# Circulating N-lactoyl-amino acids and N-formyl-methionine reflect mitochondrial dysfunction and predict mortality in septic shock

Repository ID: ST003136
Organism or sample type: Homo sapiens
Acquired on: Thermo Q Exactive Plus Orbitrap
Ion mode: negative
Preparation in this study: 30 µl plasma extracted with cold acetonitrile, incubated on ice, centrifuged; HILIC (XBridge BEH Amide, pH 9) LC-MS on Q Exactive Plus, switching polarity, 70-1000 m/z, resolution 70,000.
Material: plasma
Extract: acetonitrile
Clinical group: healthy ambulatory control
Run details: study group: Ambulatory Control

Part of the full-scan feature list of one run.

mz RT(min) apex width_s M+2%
221.053 3.91 3.3e4 12 -
516.610 3.91 3.1e4 6 -
77.007 3.91 3.0e4 9 -
274.793 3.91 2.4e4 9 -
332.751 3.91 2.4e4 5 -
574.569 3.91 2.3e4 6 -
208.846 3.94 3.5e5 14 -
99.046 3.94 2.6e5 8 -
184.062 3.94 1.8e5 6 -
85.030 3.94 1.8e5 17 -
229.145 3.94 1.6e5 8 -
325.081 3.94 1.0e5 8 -
211.048 3.94 9.4e4 8 -
460.649 3.94 6.5e4 12 -
388.713 3.94 6.1e4 9 -
402.690 3.94 6.0e4 12 -
446.671 3.94 4.8e4 12 -
458.651 3.94 4.7e4 10 -
361.224 3.94 4.7e4 6 -
382.722 3.94 4.6e4 12 -
226.072 3.94 4.1e4 5 -
578.563 3.94 3.6e4 6 -
156.878 3.94 3.2e4 11 -
259.921 3.94 3.0e4 9 -
337.041 3.94 2.6e4 8 -
270.798 3.96 4.6e5 15 -
266.804 3.96 4.4e5 14 -
201.054 3.96 3.7e5 9 34
160.062 3.96 3.3e5 5 -
326.760 3.96 2.1e5 13 -
91.030 3.96 1.8e5 18 -
328.757 3.96 1.8e5 13 -
324.763 3.96 1.1e5 12 -
386.716 3.96 9.6e4 12 -
174.840 3.96 7.7e4 8 -
444.674 3.96 7.6e4 12 -
344.731 3.96 7.3e4 14 -
127.001 3.96 7.1e4 16 -
330.754 3.96 7.1e4 15 -
502.633 3.96 6.2e4 13 -
340.737 3.96 5.6e4 11 -
168.067 3.96 4.0e4 9 -
300.749 3.96 3.9e4 10 -
135.971 3.96 3.9e4 19 -
346.728 3.96 3.8e4 10 -
273.092 3.96 3.6e4 11 -
134.889 3.96 3.5e4 15 -
141.011 3.96 3.3e4 10 -
462.646 3.96 3.2e4 8 -
440.680 3.96 2.7e4 6 -
153.869 3.98 2.5e5 11 -
215.068 3.98 1.5e5 11 -
131.071 3.98 1.4e5 8 -
384.719 3.98 1.1e5 10 -
213.880 3.98 9.7e4 8 -
195.041 3.98 9.6e4 5 -
216.854 3.98 6.6e4 8 -
400.693 3.98 6.6e4 12 -
230.997 3.98 6.5e4 5 -
298.166 3.98 4.8e4 8 -
576.566 3.98 3.9e4 9 -
215.877 3.98 3.7e4 5 -
562.589 3.98 3.1e4 6 -
100.946 3.98 3.1e4 10 -
300.040 4.00 4.7e5 8 -
443.156 4.00 4.2e5 10 -
195.053 4.00 2.0e5 6 -
140.913 4.00 1.4e5 29 -
142.910 4.00 1.2e5 28 -
171.078 4.00 8.9e4 9 -
134.900 4.00 3.1e4 8 -
213.079 4.00 2.6e4 8 -
127.077 4.00 2.5e4 5 -
99.007 4.02 8.4e4 13 -
236.953 4.02 6.9e4 8 -
74.962 4.02 5.8e4 8 -
198.089 4.02 4.8e4 8 -
114.934 4.02 4.2e4 16 -
250.982 4.02 4.2e4 9 -
143.021 4.02 3.9e4 15 -
155.010 4.04 6.0e5 5 -
90.028 4.04 5.6e5 5 -
193.816 4.04 4.9e5 4 -
539.250 4.04 4.2e5 6 -
188.057 4.04 3.7e5 7 -
243.018 4.04 3.3e5 5 -
133.051 4.04 2.7e5 7 -
179.842 4.04 2.0e5 6 -
155.866 4.04 1.8e5 11 -
182.032 4.04 1.2e5 29 -
391.034 4.04 1.0e5 5 -
143.916 4.04 6.2e4 6 -
165.019 4.06 4.1e5 5 -
116.051 4.06 3.2e5 6 -
239.060 4.06 3.0e5 5 -
257.819 4.06 2.3e5 6 -
158.847 4.06 2.2e5 9 -
147.030 4.06 1.9e5 13 -
196.811 4.06 1.7e5 9 -
132.868 4.06 1.6e5 9 -
487.113 4.06 1.5e5 6 -
241.057 4.06 1.2e5 4 -
109.041 4.06 9.6e4 108 -
322.994 4.06 7.5e4 7 -
319.000 4.08 4.6e5 7 -
131.035 4.08 3.7e5 11 -
320.997 4.08 3.1e5 7 -
273.986 4.08 2.9e5 7 -
270.976 4.08 2.5e5 8 -
378.956 4.08 2.5e5 7 -
376.959 4.08 2.4e5 7 -
146.983 4.08 1.4e5 12 -
436.914 4.08 1.3e5 7 -
367.151 4.08 1.3e5 6 -
192.998 4.08 1.2e5 5 -
334.974 4.08 1.2e5 7 -
102.064 4.08 1.0e5 36 -
235.045 4.08 9.7e4 9 -
342.066 4.08 9.7e4 7 -
291.000 4.08 9.5e4 9 -
402.124 4.08 9.2e4 7 -
287.990 4.08 9.0e4 9 -
142.066 4.08 8.1e4 5 -
392.933 4.08 7.9e4 5 -
399.113 4.08 7.4e4 8 -
394.930 4.08 7.1e4 5 -
238.055 4.08 6.8e4 9 -
272.989 4.08 6.7e4 9 -
128.011 4.08 6.5e4 8 -
169.929 4.08 4.7e4 20 -
496.871 4.08 4.3e4 9 -
207.058 4.10 6.2e5 6 -
174.038 4.10 6.2e5 11 -
262.987 4.10 4.3e5 9 -
115.020 4.10 4.2e5 9 -
87.045 4.10 4.2e5 13 -
277.015 4.10 3.9e5 7 -
288.986 4.10 3.5e5 9 -
179.056 4.10 3.5e5 7 -
280.084 4.10 2.3e5 7 -
196.048 4.10 2.2e5 7 -
149.993 4.10 2.1e5 11 -
117.034 4.10 2.0e5 6 -
303.012 4.10 1.9e5 11 -
246.978 4.10 1.6e5 8 -
434.918 4.10 1.4e5 6 -
99.926 4.10 1.2e5 11 -
171.947 4.10 1.1e5 11 -
160.041 4.10 6.6e4 14 -
494.873 4.10 6.1e4 11 -
227.033 4.12 5.8e5 7 -
185.076 4.12 5.7e5 6 -
171.028 4.12 5.7e5 11 -
74.024 4.12 4.8e5 7 -
221.012 4.12 4.0e5 7 -
335.116 4.12 3.9e5 7 -
71.014 4.12 3.9e5 7 -
427.161 4.12 3.6e5 5 -
291.996 4.12 3.4e5 9 -
424.151 4.12 3.2e5 5 -
359.081 4.12 3.2e5 7 -
356.070 4.12 3.2e5 8 -
195.066 4.12 2.8e5 7 -
277.074 4.12 2.0e5 7 -
114.024 4.12 1.6e5 7 -
279.012 4.12 1.6e5 7 -
146.025 4.12 1.5e5 92 -
147.066 4.12 1.4e5 11 -
220.022 4.12 1.4e5 6 -
378.242 4.12 1.0e5 16 -
285.086 4.12 9.9e4 11 -
305.009 4.12 9.3e4 8 -
284.095 4.12 6.0e4 7 -
217.061 4.12 5.1e4 9 -
200.061 4.14 5.9e5 7 -
207.078 4.14 4.1e5 6 -
117.056 4.14 3.1e5 8 -
222.030 4.14 2.3e5 5 -
328.140 4.14 2.1e5 6 -
209.067 4.14 1.7e5 8 -
176.002 4.14 1.6e5 6 -
167.932 4.14 1.5e5 23 -
246.075 4.14 1.4e5 7 -
77.016 4.14 1.1e5 14 -
281.086 4.14 9.0e4 7 -
218.064 4.14 7.2e4 5 -
151.990 4.14 7.0e4 9 -
302.016 4.14 6.6e4 7 -
158.061 4.14 5.7e4 15 -
193.816 4.16 4.9e5 6 -
205.078 4.16 4.4e5 7 -
202.068 4.16 3.7e5 7 -
144.046 4.16 9.4e4 19 -
84.009 4.16 8.9e4 31 -
326.760 4.16 7.1e4 9 -
217.080 4.18 8.3e4 6 -
122.034 4.18 4.5e4 13 -
152.035 4.20 6.6e4 6 -
171.139 4.20 5.9e4 51 -
132.027 4.20 5.5e4 15 -
278.965 4.20 3.7e4 5 -
265.075 4.20 3.4e4 11 -
130.082 4.22 4.7e5 6 -
290.068 4.22 2.0e5 5 -
287.058 4.22 1.6e5 6 -
130.079 4.22 1.3e5 6 -
286.772 4.22 7.9e4 9 -
127.040 4.22 5.7e4 6 -
227.202 4.22 5.6e4 50 -
131.071 4.22 5.0e4 31 -
232.890 4.22 3.3e4 25 -
212.887 4.22 2.9e4 7 -
119.947 4.24 5.0e5 10 -
146.966 4.24 2.8e5 10 -
99.009 4.24 2.0e5 8 -
116.072 4.24 1.9e5 6 -
133.051 4.24 1.7e5 8 -
330.919 4.24 1.6e5 6 -
174.017 4.24 1.6e5 5 -
221.006 4.24 1.5e5 6 -
275.071 4.24 1.5e5 5 -
190.072 4.24 1.4e5 5 -
229.049 4.24 9.8e4 7 -
312.909 4.24 9.7e4 6 -
173.057 4.24 9.7e4 6 -
215.073 4.24 9.3e4 7 -
223.098 4.24 9.2e4 6 -
186.077 4.24 9.1e4 6 -
293.015 4.24 8.7e4 5 -
103.037 4.24 7.9e4 5 -
258.921 4.24 7.6e4 5 -
328.757 4.24 7.2e4 8 -
294.156 4.24 6.8e4 5 -
332.916 4.24 6.7e4 5 -
196.903 4.24 6.0e4 9 -
76.959 4.24 5.3e4 31 -
384.719 4.24 4.7e4 6 -
314.907 4.24 4.2e4 15 -
279.233 4.24 3.6e4 33 -
216.854 4.24 3.5e4 15 -
316.045 4.24 3.3e4 6 -
275.036 4.24 3.2e4 10 -
208.935 4.26 5.3e5 7 -
212.091 4.26 5.2e5 7 -
131.084 4.26 3.3e5 7 -
158.082 4.26 3.1e5 7 -
91.032 4.26 3.0e5 10 -
210.932 4.26 2.0e5 7 -
115.921 4.26 1.9e5 8 -
121.944 4.26 1.8e5 10 -
195.906 4.26 1.7e5 8 -
170.080 4.26 1.5e5 6 -
259.816 4.26 9.5e4 12 -
283.164 4.26 8.3e4 5 -
250.982 4.26 7.2e4 6 -
222.968 4.26 6.0e4 10 -
209.934 4.26 5.4e4 7 -
251.129 4.26 4.6e4 5 -
137.024 4.26 4.5e4 50 -
226.075 4.26 4.2e4 5 -
292.846 4.26 4.1e4 13 -
220.887 4.26 4.0e4 12 -
74.033 4.26 3.6e4 7 -
198.955 4.26 3.0e4 11 -
115.004 4.26 2.9e4 46 -
274.880 4.26 2.8e4 21 -
233.078 4.28 1.2e5 5 -
143.046 4.28 9.8e4 6 -
189.067 4.28 7.8e4 7 -
119.045 4.28 6.2e4 10 -
94.005 4.28 3.0e4 34 -
115.051 4.28 2.3e4 18 -
91.051 4.30 3.7e5 6 -
253.108 4.30 3.4e5 6 -
541.266 4.30 1.9e5 7 -
117.929 4.30 1.3e5 40 -
103.015 4.30 7.5e4 6 -
236.953 4.30 6.5e4 17 -
296.074 4.30 6.4e4 5 -
176.994 4.30 6.2e4 10 -
272.883 4.30 5.6e4 26 -
192.911 4.30 5.5e4 17 -
160.936 4.30 2.6e4 15 -
301.021 4.32 3.2e5 6 26
153.031 4.32 2.8e5 7 -
255.822 4.32 2.1e5 7 -
220.063 4.32 1.6e5 9 -
217.053 4.32 1.4e5 9 -
306.058 4.32 1.3e5 6 -
265.044 4.32 7.9e4 6 -
327.024 4.32 7.2e4 5 -
143.916 4.32 6.3e4 7 -
328.040 4.32 5.8e4 7 -
358.980 4.32 5.2e4 5 -
219.066 4.32 5.2e4 6 -
216.056 4.32 4.2e4 5 -
244.060 4.32 3.6e4 6 -
175.018 4.34 1.5e5 6 -
300.931 4.34 1.5e5 10 -
427.086 4.34 1.1e5 6 -
358.889 4.34 1.0e5 11 -
356.892 4.34 9.3e4 9 -
200.104 4.34 7.4e4 10 -
449.068 4.34 6.8e4 5 -
374.863 4.34 4.2e4 5 -
416.848 4.34 4.0e4 10 -
162.060 4.34 3.8e4 5 -
157.062 4.34 3.5e4 39 -
414.851 4.34 2.8e4 9 -
383.024 4.34 2.7e4 5 -
316.905 4.34 2.6e4 6 -
240.975 4.36 6.1e5 9 35
389.022 4.36 3.7e5 6 -
139.026 4.36 3.5e5 9 -
184.013 4.36 2.2e5 9 -
96.021 4.36 2.2e5 9 -
298.933 4.36 2.2e5 9 -
97.005 4.36 2.0e5 9 -
300.952 4.36 1.8e5 7 -
446.980 4.36 1.5e5 6 -
367.040 4.36 1.3e5 6 -
267.994 4.36 1.1e5 9 -
254.080 4.36 1.1e5 6 -
504.939 4.36 7.0e4 6 -
122.000 4.36 5.4e4 10 -
448.977 4.36 5.3e4 6 -
99.958 4.36 5.0e4 19 -
506.935 4.36 4.6e4 6 -
256.077 4.36 4.2e4 6 -
527.213 4.36 4.2e4 7 -
380.937 4.36 3.7e4 9 -
184.073 4.36 3.3e4 5 -
256.949 4.36 3.1e4 7 -
382.934 4.36 2.8e4 5 -
146.046 4.38 2.9e5 6 -
118.918 4.38 1.8e5 21 -
265.019 4.38 6.8e4 9 -
204.998 4.38 6.6e4 7 -
322.978 4.38 5.9e4 9 -
282.942 4.38 5.8e4 7 -
158.939 4.38 5.4e4 19 -
197.969 4.38 3.2e4 9 -
320.915 4.38 2.4e4 11 -
347.023 4.38 2.3e4 10 -
613.360 4.40 5.2e4 5 -
237.114 4.40 3.5e4 6 -
119.040 4.40 2.7e4 9 -
344.960 4.40 2.3e4 7 -
149.046 4.42 6.1e5 9 -
216.088 4.42 9.7e4 6 -
415.198 4.42 7.3e4 7 -
156.067 4.42 6.0e4 7 -
225.113 4.42 4.9e4 9 -
212.091 4.44 3.0e5 6 -
219.078 4.44 1.4e5 7 -
131.084 4.44 1.3e5 7 -
170.080 4.44 1.2e5 7 -
172.062 4.44 4.6e4 10 -
174.077 4.44 3.7e4 5 -
173.082 4.44 3.0e4 9 -
215.994 4.44 2.3e4 14 -
146.082 4.46 1.5e5 6 -
74.962 4.46 1.2e5 32 -
188.046 4.46 1.1e5 7 -
143.916 4.46 7.6e4 11 -
220.029 4.46 7.2e4 7 -
174.041 4.46 5.9e4 7 -
280.896 4.46 2.3e4 17 -
195.811 4.48 6.0e5 7 -
162.839 4.48 3.8e5 7 -
152.996 4.48 1.6e5 5 -
255.822 4.48 1.0e5 5 -
257.820 4.48 1.0e5 5 -
296.927 4.48 3.9e4 15 -
253.120 4.48 3.3e4 5 -
256.935 4.48 3.0e4 17 -
177.845 4.48 2.9e4 10 -
142.087 4.48 2.8e4 6 -
116.973 4.50 4.6e5 25 -
118.970 4.50 1.6e5 31 -
218.020 4.50 9.3e4 5 -
211.083 4.50 7.1e4 6 -
189.067 4.50 6.6e4 9 -
320.971 4.50 4.2e4 18 -
362.982 4.50 2.8e4 16 -
238.911 4.50 2.5e4 20 -
298.924 4.50 2.4e4 15 -
144.067 4.52 3.7e5 6 -
293.105 4.52 1.2e5 5 -
191.010 4.52 8.3e4 5 -
93.046 4.52 8.2e4 6 -
250.987 4.52 5.9e4 6 -
339.964 4.52 5.8e4 9 -
252.089 4.52 5.4e4 6 -
249.079 4.52 5.3e4 6 -
304.045 4.52 5.0e4 7 -
264.086 4.52 4.3e4 6 -
141.023 4.52 4.2e4 22 -
220.083 4.52 3.8e4 15 -
237.025 4.52 3.3e4 5 -
